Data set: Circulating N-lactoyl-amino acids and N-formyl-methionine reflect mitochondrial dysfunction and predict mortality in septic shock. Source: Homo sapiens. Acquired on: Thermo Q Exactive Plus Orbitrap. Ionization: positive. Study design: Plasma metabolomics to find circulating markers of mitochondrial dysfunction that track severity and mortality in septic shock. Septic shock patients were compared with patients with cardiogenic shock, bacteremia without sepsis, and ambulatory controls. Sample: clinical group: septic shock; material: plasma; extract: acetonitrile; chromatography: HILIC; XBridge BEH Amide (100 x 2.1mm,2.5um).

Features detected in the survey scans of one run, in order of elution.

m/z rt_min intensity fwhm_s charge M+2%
511.602 4.60 9.1e4 7 - -
898.150 4.62 1.1e6 5 1 21
491.114 4.62 8.9e5 5 - -
983.239 4.62 8.1e5 5 1 -
503.615 4.62 7.9e5 10 1 -
961.257 4.62 6.0e5 5 - -
125.004 4.62 4.3e5 6 - -
126.012 4.62 3.8e5 6 - -
258.024 4.62 3.3e5 5 - -
167.027 4.62 3.2e5 6 - -
156.022 4.62 3.1e5 6 - -
227.005 4.62 3.1e5 7 - -
324.058 4.62 2.9e5 6 - -
745.176 4.62 1.8e5 6 - -
352.053 4.62 1.6e5 7 - -
183.033 4.62 1.6e5 6 - -
368.048 4.62 1.5e5 6 - -
120.281 4.62 1.4e5 5 - -
243.065 4.62 1.3e5 6 - -
211.028 4.62 1.3e5 8 - -
112.021 4.62 1.1e5 6 - -
585.118 4.62 9.1e4 6 - -
85.011 4.62 8.3e4 6 - -
545.603 4.62 8.0e4 7 - -
73.076 4.62 6.7e4 38 - -
228.232 4.62 6.3e4 27 - -
743.176 4.64 1.2e6 7 2 -
335.217 4.64 5.9e5 5 - -
732.185 4.64 5.6e5 5 2 -
338.236 4.64 3.6e5 5 - -
772.656 4.64 2.0e5 6 - -
920.130 4.64 1.9e5 6 - -
260.149 4.64 1.7e5 6 - -
525.096 4.64 1.6e5 6 - -
751.665 4.64 1.4e5 5 - -
246.133 4.64 1.3e5 5 - -
471.560 4.64 1.1e5 5 - -
463.805 4.64 9.7e4 5 - -
158.040 4.64 9.1e4 6 - -
328.139 4.66 5.4e5 7 - -
